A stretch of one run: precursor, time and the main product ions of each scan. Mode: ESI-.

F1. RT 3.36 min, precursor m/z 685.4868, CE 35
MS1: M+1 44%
big peaks (above 20% of base peak):
209.117 / 255.231
mid-size peaks (5-20%):
155.107 / 174.955 / 413.220 / 451.353 / 481.207 / 506.317 / 507.319 / 639.414

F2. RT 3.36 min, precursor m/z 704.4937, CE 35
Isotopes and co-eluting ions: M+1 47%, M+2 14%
big peaks (above 20% of base peak):
97.111 / 124.934 / 218.068 / 226.894 / 255.233 / 256.237 / 274.772 / 640.235 / 700.648 / 704.491

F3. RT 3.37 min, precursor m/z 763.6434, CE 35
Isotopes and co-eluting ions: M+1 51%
big peaks (above 20% of base peak):
137.060 / 341.304 / 419.351 / 627.519 / 717.568
mid-size peaks (5-20%):
193.086 / 283.263 / 479.372 / 703.534
small peaks (below 5%):
165.091

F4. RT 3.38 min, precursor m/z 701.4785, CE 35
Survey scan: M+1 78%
big peaks (above 20% of base peak):
255.233
mid-size peaks (5-20%):
171.102 / 213.113 / 307.191 / 421.331 / 619.456 / 701.473
small peaks (below 5%):
90.027 / 104.059 / 232.088

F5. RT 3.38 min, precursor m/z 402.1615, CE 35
big peaks (above 20% of base peak):
118.899 / 366.185 / 402.162
mid-size peaks (5-20%):
91.060 / 100.021 / 264.796 / 374.897 / 375.721

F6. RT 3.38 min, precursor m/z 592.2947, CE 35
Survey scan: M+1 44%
big peaks (above 20% of base peak):
110.975 / 283.263 / 548.307 / 592.296
mid-size peaks (5-20%):
94.948 / 226.019 / 251.250 / 251.998 / 464.463 / 488.249

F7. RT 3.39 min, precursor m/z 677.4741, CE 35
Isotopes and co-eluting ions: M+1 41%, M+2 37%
big peaks (above 20% of base peak):
306.902 / 443.504 / 556.794 / 666.077

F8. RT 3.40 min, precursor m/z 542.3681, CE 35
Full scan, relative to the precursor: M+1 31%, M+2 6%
big peaks (above 20% of base peak):
134.837 / 158.087 / 435.339 / 460.824

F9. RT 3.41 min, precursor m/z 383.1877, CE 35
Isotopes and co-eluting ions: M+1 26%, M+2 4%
big peaks (above 20% of base peak):
116.928 / 383.188
mid-size peaks (5-20%):
99.925 / 100.933
small peaks (below 5%):
84.938 / 115.920 / 321.188 / 339.198 / 353.177 / 371.188

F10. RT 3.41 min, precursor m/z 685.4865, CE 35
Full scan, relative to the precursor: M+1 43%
big peaks (above 20% of base peak):
155.107 / 209.117 / 255.231
mid-size peaks (5-20%):
137.097 / 174.955 / 260.839 / 327.216 / 413.220 / 507.321 / 639.419

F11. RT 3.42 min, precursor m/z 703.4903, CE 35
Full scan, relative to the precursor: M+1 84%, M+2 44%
big peaks (above 20% of base peak):
255.233 / 703.494
mid-size peaks (5-20%):
202.137 / 209.118 / 228.068 / 321.293 / 437.979 / 537.581 / 538.023 / 541.786

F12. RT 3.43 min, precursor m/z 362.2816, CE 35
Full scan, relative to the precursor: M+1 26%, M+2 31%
big peaks (above 20% of base peak):
61.988 / 100.866 / 188.934 / 320.282 / 334.218

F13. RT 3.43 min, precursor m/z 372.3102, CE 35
big peaks (above 20% of base peak):
66.089 / 75.086 / 139.089 / 157.921 / 160.902 / 204.041

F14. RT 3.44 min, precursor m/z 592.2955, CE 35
big peaks (above 20% of base peak):
94.043 / 110.975 / 121.992 / 251.998 / 517.107 / 592.295

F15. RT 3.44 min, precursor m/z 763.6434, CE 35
big peaks (above 20% of base peak):
137.060 / 341.304 / 419.351 / 627.519 / 717.568
mid-size peaks (5-20%):
248.234 / 281.249 / 375.865 / 573.642 / 703.532

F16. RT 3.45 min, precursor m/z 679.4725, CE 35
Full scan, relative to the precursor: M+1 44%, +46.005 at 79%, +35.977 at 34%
big peaks (above 20% of base peak):
129.896 / 141.847 / 149.962 / 152.908 / 159.859 / 193.191 / 440.704 / 493.564 / 603.530 / 679.478

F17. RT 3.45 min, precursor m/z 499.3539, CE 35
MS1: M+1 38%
big peaks (above 20% of base peak):
85.964 / 153.895 / 221.913 / 233.291 / 322.351 / 376.737 / 411.009 / 411.960 / 471.458

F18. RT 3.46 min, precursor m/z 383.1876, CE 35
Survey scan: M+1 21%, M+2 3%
big peaks (above 20% of base peak):
116.928 / 383.188
mid-size peaks (5-20%):
99.925 / 100.933
small peaks (below 5%):
84.938 / 115.920 / 243.257 / 339.198 / 353.176 / 371.189

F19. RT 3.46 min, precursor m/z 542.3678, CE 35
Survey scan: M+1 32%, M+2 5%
big peaks (above 20% of base peak):
86.061 / 131.107 / 167.087 / 217.020 / 226.208 / 292.886 / 382.339 / 408.319 / 436.350

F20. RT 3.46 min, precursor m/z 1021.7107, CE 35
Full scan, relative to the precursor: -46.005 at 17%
big peaks (above 20% of base peak):
114.872 / 123.898 / 125.116 / 152.907 / 155.997 / 241.183 / 249.148 / 316.924 / 479.587 / 708.531

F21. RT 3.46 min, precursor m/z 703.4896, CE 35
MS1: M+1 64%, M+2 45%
big peaks (above 20% of base peak):
173.408 / 255.233
mid-size peaks (5-20%):
93.853 / 107.670 / 141.758 / 148.341 / 305.598 / 345.448 / 359.840 / 703.493

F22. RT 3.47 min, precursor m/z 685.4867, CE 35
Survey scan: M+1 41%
big peaks (above 20% of base peak):
155.107 / 255.231
mid-size peaks (5-20%):
209.117 / 226.905 / 309.205 / 411.257 / 507.318 / 526.416 / 652.799 / 664.232

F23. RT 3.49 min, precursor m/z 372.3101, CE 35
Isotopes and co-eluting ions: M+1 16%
big peaks (above 20% of base peak):
133.407 / 138.335 / 173.410 / 230.925
mid-size peaks (5-20%):
80.130 / 83.532 / 85.271 / 107.509 / 261.869

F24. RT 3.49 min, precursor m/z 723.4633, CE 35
big peaks (above 20% of base peak):
125.097 / 189.807 / 255.233 / 296.989 / 436.712 / 515.102 / 622.469

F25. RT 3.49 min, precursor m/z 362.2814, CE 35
big peaks (above 20% of base peak):
61.988 / 89.887 / 186.215 / 315.679

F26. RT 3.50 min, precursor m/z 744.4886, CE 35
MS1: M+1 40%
big peaks (above 20% of base peak):
115.141 / 116.993 / 121.832 / 167.197 / 205.907 / 221.123 / 225.117 / 333.305 / 407.330 / 599.400

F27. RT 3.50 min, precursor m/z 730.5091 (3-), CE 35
big peaks (above 20% of base peak):
165.040 / 173.410 / 223.027 / 552.336 / 594.381 / 684.433
mid-size peaks (5-20%):
166.040 / 173.401 / 239.058 / 462.285

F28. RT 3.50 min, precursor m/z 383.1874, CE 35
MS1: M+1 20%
big peaks (above 20% of base peak):
116.928 / 383.188
mid-size peaks (5-20%):
100.066 / 100.933 / 149.895 / 177.788

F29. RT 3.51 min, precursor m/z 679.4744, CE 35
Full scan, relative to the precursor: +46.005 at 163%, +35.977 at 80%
big peaks (above 20% of base peak):
112.985 / 113.052 / 221.052 / 401.931 / 425.296 / 627.128

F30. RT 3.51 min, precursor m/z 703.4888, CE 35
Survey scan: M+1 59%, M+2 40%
big peaks (above 20% of base peak):
81.040 / 125.946 / 131.830 / 135.047 / 204.182 / 255.233 / 658.681

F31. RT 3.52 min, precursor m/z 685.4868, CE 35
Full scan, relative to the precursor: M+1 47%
big peaks (above 20% of base peak):
155.107 / 255.231
mid-size peaks (5-20%):
113.862 / 276.019 / 278.180 / 507.320 / 522.823 / 564.132 / 657.131 / 668.018

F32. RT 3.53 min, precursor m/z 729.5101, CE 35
big peaks (above 20% of base peak):
91.022 / 149.010 / 165.041 / 223.029
mid-size peaks (5-20%):
239.060 / 281.249 / 313.079
small peaks (below 5%):
93.001 / 283.264 / 297.048

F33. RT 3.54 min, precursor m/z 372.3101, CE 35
big peaks (above 20% of base peak):
73.983 / 93.998 / 114.132 / 154.830 / 192.043 / 252.901 / 280.173

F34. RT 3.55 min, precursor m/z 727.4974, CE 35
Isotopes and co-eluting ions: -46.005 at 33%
big peaks (above 20% of base peak):
112.986 / 281.249
mid-size peaks (5-20%):
153.092 / 154.171 / 197.118 / 288.119 / 307.192 / 377.150 / 632.593 / 681.489

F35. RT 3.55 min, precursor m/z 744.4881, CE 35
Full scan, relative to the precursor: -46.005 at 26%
big peaks (above 20% of base peak):
99.023 / 150.081 / 190.984 / 193.024 / 304.930 / 429.807 / 432.218 / 594.336

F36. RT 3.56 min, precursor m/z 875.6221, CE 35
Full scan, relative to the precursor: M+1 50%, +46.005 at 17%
big peaks (above 20% of base peak):
281.247 / 857.611 / 875.622
mid-size peaks (5-20%):
133.170 / 155.169 / 207.101 / 211.863 / 293.212 / 295.227 / 593.365

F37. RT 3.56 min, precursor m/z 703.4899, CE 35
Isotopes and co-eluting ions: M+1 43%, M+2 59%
big peaks (above 20% of base peak):
92.017 / 129.986 / 202.159 / 228.751 / 235.867 / 255.233 / 277.278 / 528.454 / 611.052

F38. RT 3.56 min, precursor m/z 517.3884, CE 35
big peaks (above 20% of base peak):
112.985 / 158.905 / 241.775 / 313.758 / 515.022 / 517.389

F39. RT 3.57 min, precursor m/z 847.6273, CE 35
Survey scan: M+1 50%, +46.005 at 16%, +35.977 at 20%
big peaks (above 20% of base peak):
847.624
mid-size peaks (5-20%):
281.247 / 297.242 / 583.381
small peaks (below 5%):
125.096 / 169.122 / 185.117 / 284.839 / 479.001 / 780.611

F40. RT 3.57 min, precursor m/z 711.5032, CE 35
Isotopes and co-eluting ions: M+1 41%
big peaks (above 20% of base peak):
155.108 / 281.249
mid-size peaks (5-20%):
125.134 / 171.102 / 209.118 / 252.208 / 255.233 / 435.978 / 522.643 / 532.532

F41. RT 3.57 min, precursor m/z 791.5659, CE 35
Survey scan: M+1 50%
big peaks (above 20% of base peak):
125.096 / 187.096 / 255.231 / 261.133 / 311.221 / 499.362 / 555.351
mid-size peaks (5-20%):
243.121 / 747.541 / 775.569

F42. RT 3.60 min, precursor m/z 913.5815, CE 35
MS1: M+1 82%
big peaks (above 20% of base peak):
913.580
mid-size peaks (5-20%):
104.973 / 116.114 / 149.826 / 152.101 / 197.932 / 257.153 / 287.254 / 533.443 / 623.705

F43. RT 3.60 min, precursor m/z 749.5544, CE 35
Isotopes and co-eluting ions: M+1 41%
big peaks (above 20% of base peak):
125.096 / 749.554
mid-size peaks (5-20%):
187.096 / 227.201 / 243.122 / 261.133 / 281.247 / 295.226 / 471.330 / 539.358

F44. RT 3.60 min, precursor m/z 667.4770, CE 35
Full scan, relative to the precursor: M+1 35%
big peaks (above 20% of base peak):
107.866 / 122.068 / 124.160 / 216.803 / 255.231 / 263.712 / 274.948 / 388.944

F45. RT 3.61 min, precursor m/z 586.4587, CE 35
big peaks (above 20% of base peak):
85.983 / 234.062 / 248.304 / 449.503 / 453.460 / 480.297 / 540.352

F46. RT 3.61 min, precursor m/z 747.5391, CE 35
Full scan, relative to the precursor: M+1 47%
big peaks (above 20% of base peak):
113.024 / 747.538
mid-size peaks (5-20%):
125.097 / 187.096 / 281.247 / 295.226 / 312.299 / 471.330 / 543.382 / 700.327

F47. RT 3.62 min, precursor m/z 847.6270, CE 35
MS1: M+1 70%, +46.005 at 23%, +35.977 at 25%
big peaks (above 20% of base peak):
847.625
mid-size peaks (5-20%):
202.833 / 211.830 / 281.247 / 567.389
small peaks (below 5%):
106.018 / 131.874 / 140.933 / 152.023 / 235.897

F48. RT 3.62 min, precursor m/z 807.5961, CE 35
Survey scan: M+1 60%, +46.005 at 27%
big peaks (above 20% of base peak):
807.596
mid-size peaks (5-20%):
100.933 / 155.107 / 158.974 / 255.232 / 761.419
small peaks (below 5%):
202.862 / 266.909 / 329.286 / 435.202

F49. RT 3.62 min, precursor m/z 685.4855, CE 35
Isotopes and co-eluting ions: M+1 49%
big peaks (above 20% of base peak):
86.026 / 136.825 / 139.815 / 139.937 / 223.944 / 255.231 / 339.350 / 484.681 / 536.260 / 639.411

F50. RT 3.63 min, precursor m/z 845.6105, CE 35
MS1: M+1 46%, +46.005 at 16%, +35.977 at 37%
big peaks (above 20% of base peak):
845.611
mid-size peaks (5-20%):
189.172 / 207.833 / 281.247 / 295.227 / 419.238 / 437.228 / 510.056 / 581.368 / 733.725

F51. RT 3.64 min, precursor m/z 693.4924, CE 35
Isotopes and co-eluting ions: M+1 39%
big peaks (above 20% of base peak):
81.063 / 81.920 / 232.143 / 256.793 / 295.100 / 322.097 / 446.392 / 629.517 / 647.531 / 691.097

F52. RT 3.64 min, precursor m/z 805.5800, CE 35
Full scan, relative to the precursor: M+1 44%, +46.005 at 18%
big peaks (above 20% of base peak):
281.247 / 627.517 / 759.616 / 805.579
mid-size peaks (5-20%):
111.081 / 222.101 / 302.037 / 474.423 / 599.282 / 638.277

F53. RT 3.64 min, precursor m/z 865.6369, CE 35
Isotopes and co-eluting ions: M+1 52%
big peaks (above 20% of base peak):
865.636
mid-size peaks (5-20%):
281.247 / 401.367 / 630.127 / 819.580 / 828.447
small peaks (below 5%):
133.054 / 148.156 / 154.096 / 660.661

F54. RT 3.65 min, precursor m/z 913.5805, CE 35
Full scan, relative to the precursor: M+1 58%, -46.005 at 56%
big peaks (above 20% of base peak):
913.581
mid-size peaks (5-20%):
177.093 / 202.068 / 222.753 / 223.924 / 257.154 / 423.811 / 605.381 / 691.603 / 898.753

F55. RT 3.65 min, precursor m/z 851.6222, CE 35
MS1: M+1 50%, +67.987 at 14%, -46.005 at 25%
big peaks (above 20% of base peak):
255.232 / 295.226 / 833.613 / 851.623
mid-size peaks (5-20%):
242.199 / 265.831 / 281.247 / 291.024 / 297.242 / 370.153

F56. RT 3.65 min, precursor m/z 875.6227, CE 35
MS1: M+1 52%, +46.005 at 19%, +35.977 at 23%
big peaks (above 20% of base peak):
255.233 / 281.247 / 295.226 / 310.942 / 857.611 / 875.622
mid-size peaks (5-20%):
103.019 / 104.868 / 150.932 / 201.943

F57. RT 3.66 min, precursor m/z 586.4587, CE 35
big peaks (above 20% of base peak):
170.157 / 179.052 / 184.884 / 254.134 / 482.213 / 488.528 / 500.845 / 535.012 / 540.353

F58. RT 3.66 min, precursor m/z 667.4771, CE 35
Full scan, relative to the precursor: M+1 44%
big peaks (above 20% of base peak):
185.884 / 263.098 / 286.114 / 287.884 / 296.003

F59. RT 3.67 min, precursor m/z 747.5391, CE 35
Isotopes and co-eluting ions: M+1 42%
big peaks (above 20% of base peak):
113.024 / 125.096 / 281.247 / 747.539
mid-size peaks (5-20%):
187.096 / 240.777 / 295.227 / 401.721 / 484.245 / 632.634

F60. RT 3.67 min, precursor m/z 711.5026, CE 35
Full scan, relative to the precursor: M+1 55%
big peaks (above 20% of base peak):
281.249 / 503.101
mid-size peaks (5-20%):
131.980 / 227.873 / 362.359 / 390.408 / 398.930 / 412.737 / 576.798 / 624.051

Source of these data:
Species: Homo sapiens
Instrument: Obitrap ID-X Tribrid
Study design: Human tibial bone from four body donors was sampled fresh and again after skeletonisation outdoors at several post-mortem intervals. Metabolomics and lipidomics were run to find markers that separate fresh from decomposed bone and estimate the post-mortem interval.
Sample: decomposition stage: Fresh; time: 2-10 days (fresh, pre-placement); method: HILIC, negative ESI, metabolomics; clinical group: deceased body donor; material: tibial bone
Study: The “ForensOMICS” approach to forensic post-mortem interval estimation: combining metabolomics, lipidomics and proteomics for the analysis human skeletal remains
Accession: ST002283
